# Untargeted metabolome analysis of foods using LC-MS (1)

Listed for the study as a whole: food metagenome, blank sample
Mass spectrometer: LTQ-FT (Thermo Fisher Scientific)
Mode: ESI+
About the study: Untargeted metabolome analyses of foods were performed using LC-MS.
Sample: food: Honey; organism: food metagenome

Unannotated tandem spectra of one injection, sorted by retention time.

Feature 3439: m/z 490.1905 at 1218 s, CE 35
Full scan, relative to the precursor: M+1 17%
(166.083 19)  (167.062 12)  (292.273 15)  (310.164 70)  (311.173 77)  (328.195 15)  (329.126 13)  (400.995 11)  (445.235 11)  (454.377 27)  (455.284 50)  (472.214 580)  (473.203 999)

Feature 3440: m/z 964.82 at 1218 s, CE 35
(636.183 999)  (772.242 468)

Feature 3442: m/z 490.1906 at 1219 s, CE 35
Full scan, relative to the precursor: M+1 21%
(166.091 17)  (310.194 113)  (328.126 20)  (454.161 45)  (472.201 999)

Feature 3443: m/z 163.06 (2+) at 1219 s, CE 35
(84.980 28)  (90.952 14)  (97.026 71)  (98.939 17)  (102.871 33)  (107.042 34)  (114.849 88)  (116.908 949)  (126.897 139)  (134.831 210)  (144.892 999)

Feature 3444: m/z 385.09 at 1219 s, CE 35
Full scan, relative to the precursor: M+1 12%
(175.181 32)  (203.011 48)  (204.047 41)  (217.176 28)  (222.072 76)  (245.949 34)  (259.056 100)  (263.170 204)  (264.132 338)  (265.166 147)  (276.990 372)  (294.967 723)  (307.028 51)  (319.234 27)  (324.995 494)  (330.076 29)  (337.233 25)  (348.290 179)  (349.162 357)  (365.364 34)  (366.170 754)  (367.138 999)

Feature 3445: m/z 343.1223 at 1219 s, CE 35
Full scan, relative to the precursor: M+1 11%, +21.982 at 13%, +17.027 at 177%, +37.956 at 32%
(159.065 23)  (162.929 43)  (199.156 34)  (216.966 48)  (233.119 20)  (243.101 21)  (246.888 28)  (251.120 23)  (253.043 62)  (254.119 59)  (259.087 120)  (271.012 125)  (277.249 32)  (288.993 150)  (290.107 23)  (297.088 35)  (306.957 188)  (315.140 25)  (323.110 33)  (325.010 999)  (326.098 115)  (334.309 35)

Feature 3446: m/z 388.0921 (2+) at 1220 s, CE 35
(193.177 45)  (198.204 48)  (208.184 229)  (224.288 32)  (226.015 39)  (262.143 48)  (273.187 40)  (275.277 34)  (284.267 45)  (297.466 180)  (298.085 528)  (299.154 34)  (323.738 91)  (328.235 39)  (344.280 34)  (347.310 34)  (352.151 137)  (357.238 37)  (369.156 279)  (370.222 621)  (371.071 121)  (379.254 999)

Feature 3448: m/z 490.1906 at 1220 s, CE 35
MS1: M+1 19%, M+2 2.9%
(165.998 19)  (310.148 140)  (328.092 19)  (444.319 10)  (454.276 29)  (472.262 999)

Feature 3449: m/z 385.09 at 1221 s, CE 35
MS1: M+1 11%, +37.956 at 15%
(204.248 31)  (218.233 50)  (220.997 57)  (222.155 30)  (245.173 27)  (246.114 31)  (259.086 99)  (263.169 124)  (264.086 312)  (265.166 139)  (276.924 471)  (289.007 39)  (294.879 797)  (300.148 33)  (306.964 100)  (324.999 650)  (331.161 27)  (336.933 57)  (348.890 617)  (366.268 894)  (367.106 999)  (376.002 48)

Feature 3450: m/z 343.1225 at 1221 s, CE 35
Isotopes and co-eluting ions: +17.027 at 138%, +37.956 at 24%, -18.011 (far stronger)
(149.903 38)  (192.827 37)  (197.064 31)  (198.953 85)  (228.771 79)  (234.951 32)  (247.174 30)  (253.074 31)  (255.298 32)  (258.814 46)  (265.223 25)  (271.032 60)  (277.043 93)  (288.908 155)  (294.994 42)  (297.287 28)  (301.237 27)  (307.052 241)  (308.198 27)  (325.042 999)  (325.933 143)  (334.191 30)

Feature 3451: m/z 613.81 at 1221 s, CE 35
(349.111 97)  (406.872 95)  (409.269 70)  (433.190 187)  (443.057 261)  (451.217 275)  (452.274 165)  (482.329 92)  (484.198 225)  (509.395 82)  (528.419 82)  (530.114 80)  (541.209 90)  (541.944 89)  (560.336 122)  (568.348 223)  (569.350 100)  (578.442 101)  (579.299 142)  (595.287 999)  (596.401 307)  (604.437 230)

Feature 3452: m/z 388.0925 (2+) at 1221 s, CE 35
(128.145 15)  (199.087 25)  (204.874 19)  (228.290 17)  (237.132 29)  (253.279 17)  (289.009 75)  (297.178 108)  (298.082 999)  (299.039 20)  (324.406 27)  (333.212 18)  (339.450 42)  (342.484 20)  (350.813 31)  (352.312 26)  (364.391 33)  (368.083 21)  (369.109 146)  (370.224 164)  (379.102 553)  (484.244 21)

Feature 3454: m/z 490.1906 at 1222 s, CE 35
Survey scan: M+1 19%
(166.069 21)  (310.129 96)  (328.163 24)  (454.240 56)  (472.213 999)

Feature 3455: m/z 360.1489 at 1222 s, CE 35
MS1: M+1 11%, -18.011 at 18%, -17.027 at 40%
(126.989 12)  (144.862 26)  (162.976 34)  (180.040 26)  (198.125 17)  (259.060 15)  (270.149 14)  (288.858 73)  (306.726 19)  (318.231 15)  (324.859 999)  (332.291 61)  (342.106 248)  (342.951 47)  (351.057 21)

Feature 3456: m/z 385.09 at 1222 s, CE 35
(203.126 32)  (217.135 35)  (222.067 62)  (246.150 39)  (258.942 102)  (263.095 123)  (264.067 346)  (265.113 158)  (276.927 439)  (295.076 681)  (300.139 49)  (301.178 54)  (306.920 81)  (324.998 604)  (330.402 41)  (331.214 40)  (337.110 61)  (348.324 210)  (349.096 423)  (350.188 38)  (366.339 999)  (367.125 941)

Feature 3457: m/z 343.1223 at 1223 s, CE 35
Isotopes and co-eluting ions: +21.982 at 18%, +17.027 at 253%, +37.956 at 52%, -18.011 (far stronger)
(122.991 25)  (165.134 106)  (172.137 80)  (181.019 73)  (182.235 76)  (211.135 30)  (252.945 20)  (259.026 253)  (271.136 191)  (289.161 186)  (289.878 61)  (296.823 44)  (307.016 223)  (308.287 111)  (325.238 999)

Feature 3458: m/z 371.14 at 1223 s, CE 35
(192.010 43)  (209.030 322)  (251.066 17)  (280.178 48)  (281.201 220)  (325.331 18)  (329.240 20)  (335.151 111)  (336.165 38)  (353.059 999)  (354.156 67)

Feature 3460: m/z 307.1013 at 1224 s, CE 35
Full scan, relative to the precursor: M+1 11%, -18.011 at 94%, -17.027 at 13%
(116.941 22)  (126.928 53)  (145.001 163)  (162.971 67)  (181.034 42)  (198.946 28)  (211.020 58)  (217.042 21)  (224.979 48)  (228.981 57)  (234.820 28)  (241.033 111)  (243.061 86)  (247.172 23)  (253.114 54)  (258.885 43)  (260.971 156)  (265.053 25)  (270.906 373)  (277.035 27)  (279.159 33)  (288.988 999)

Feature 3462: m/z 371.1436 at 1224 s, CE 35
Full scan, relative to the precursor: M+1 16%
(187.927 12)  (192.074 77)  (200.147 27)  (209.056 376)  (251.204 43)  (279.981 55)  (281.184 135)  (281.788 15)  (289.314 17)  (290.198 19)  (322.901 13)  (324.785 18)  (335.069 76)  (336.175 67)  (353.067 999)  (354.362 50)  (362.360 11)

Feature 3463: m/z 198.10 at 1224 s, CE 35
(82.984 13)  (96.898 15)  (135.984 23)  (150.043 14)  (151.908 16)  (162.987 115)  (179.956 999)  (180.858 45)

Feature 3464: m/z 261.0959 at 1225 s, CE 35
(99.037 19)  (127.017 19)  (141.030 16)  (147.087 13)  (147.903 60)  (156.909 25)  (172.041 15)  (172.982 18)  (178.894 13)  (183.058 27)  (200.258 23)  (201.123 34)  (204.938 25)  (207.076 41)  (215.137 117)  (217.034 30)  (219.071 56)  (224.988 150)  (232.031 18)  (233.176 113)  (243.132 999)  (244.182 15)

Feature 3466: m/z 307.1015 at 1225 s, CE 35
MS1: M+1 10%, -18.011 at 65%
(127.027 38)  (144.933 137)  (162.839 79)  (168.962 26)  (189.043 30)  (199.049 50)  (204.980 30)  (211.032 38)  (217.022 63)  (225.074 30)  (228.922 96)  (240.898 93)  (243.253 53)  (246.290 27)  (247.108 80)  (253.062 68)  (258.990 54)  (261.037 187)  (271.018 267)  (276.999 26)  (279.127 45)  (289.050 999)

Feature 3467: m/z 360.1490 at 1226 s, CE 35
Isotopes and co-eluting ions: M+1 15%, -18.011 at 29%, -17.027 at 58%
(127.061 17)  (144.871 14)  (162.795 62)  (180.031 65)  (198.153 22)  (270.305 13)  (289.097 79)  (306.977 15)  (318.295 14)  (324.358 196)  (325.025 999)  (332.239 109)  (341.086 13)  (342.059 335)  (342.816 82)  (350.831 31)

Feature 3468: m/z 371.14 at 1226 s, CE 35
(191.977 36)  (209.132 295)  (251.111 18)  (272.215 13)  (280.120 62)  (281.160 173)  (289.329 16)  (318.265 19)  (335.152 111)  (336.400 57)  (343.338 37)  (353.046 999)  (354.044 61)  (355.112 27)

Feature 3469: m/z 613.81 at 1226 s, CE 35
(237.904 117)  (315.219 57)  (326.928 62)  (367.683 92)  (443.184 738)  (449.539 72)  (451.053 291)  (462.279 66)  (484.111 60)  (511.328 50)  (529.231 176)  (533.094 55)  (540.601 68)  (549.515 68)  (559.107 246)  (560.388 248)  (570.342 106)  (571.481 284)  (577.192 378)  (578.192 168)  (595.143 936)  (596.238 999)

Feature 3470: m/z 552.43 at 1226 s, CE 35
(198.069 115)  (300.229 183)  (390.209 78)  (467.814 250)  (478.168 80)  (493.291 84)  (497.552 205)  (534.321 999)

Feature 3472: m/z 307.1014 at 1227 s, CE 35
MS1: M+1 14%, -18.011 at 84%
(117.089 22)  (127.003 50)  (144.927 154)  (162.912 72)  (181.219 48)  (199.109 37)  (207.029 21)  (211.055 23)  (218.859 25)  (222.925 47)  (229.093 63)  (235.008 36)  (240.901 78)  (243.180 40)  (247.065 37)  (253.096 120)  (258.908 37)  (260.995 208)  (265.111 27)  (271.063 403)  (278.912 62)  (288.937 999)

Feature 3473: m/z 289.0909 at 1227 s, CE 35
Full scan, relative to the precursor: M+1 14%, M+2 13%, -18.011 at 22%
(126.971 300)  (145.017 47)  (163.158 37)  (169.089 62)  (185.039 29)  (189.026 35)  (192.938 30)  (198.880 35)  (200.133 69)  (202.972 80)  (211.002 108)  (222.893 77)  (225.159 43)  (229.100 96)  (235.147 65)  (241.093 63)  (243.081 118)  (247.142 31)  (252.962 269)  (259.002 32)  (270.996 999)  (280.146 215)

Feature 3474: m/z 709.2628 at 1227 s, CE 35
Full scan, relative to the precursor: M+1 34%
(204.975 57)  (226.933 64)  (229.133 29)  (247.220 41)  (276.209 78)  (331.143 16)  (349.206 60)  (367.305 999)  (402.276 17)  (431.060 39)  (438.725 53)  (464.268 43)  (486.736 73)  (529.044 59)  (547.064 30)  (578.066 25)  (691.574 65)

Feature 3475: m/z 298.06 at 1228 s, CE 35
(136.035 34)  (137.064 15)  (148.030 19)  (151.955 19)  (166.135 44)  (178.038 24)  (188.981 18)  (199.075 58)  (207.837 551)  (208.776 35)  (210.862 13)  (222.088 20)  (223.186 20)  (231.077 16)  (251.105 65)  (261.326 12)  (262.267 43)  (263.203 25)  (270.193 21)  (280.234 637)  (289.011 999)  (289.778 47)
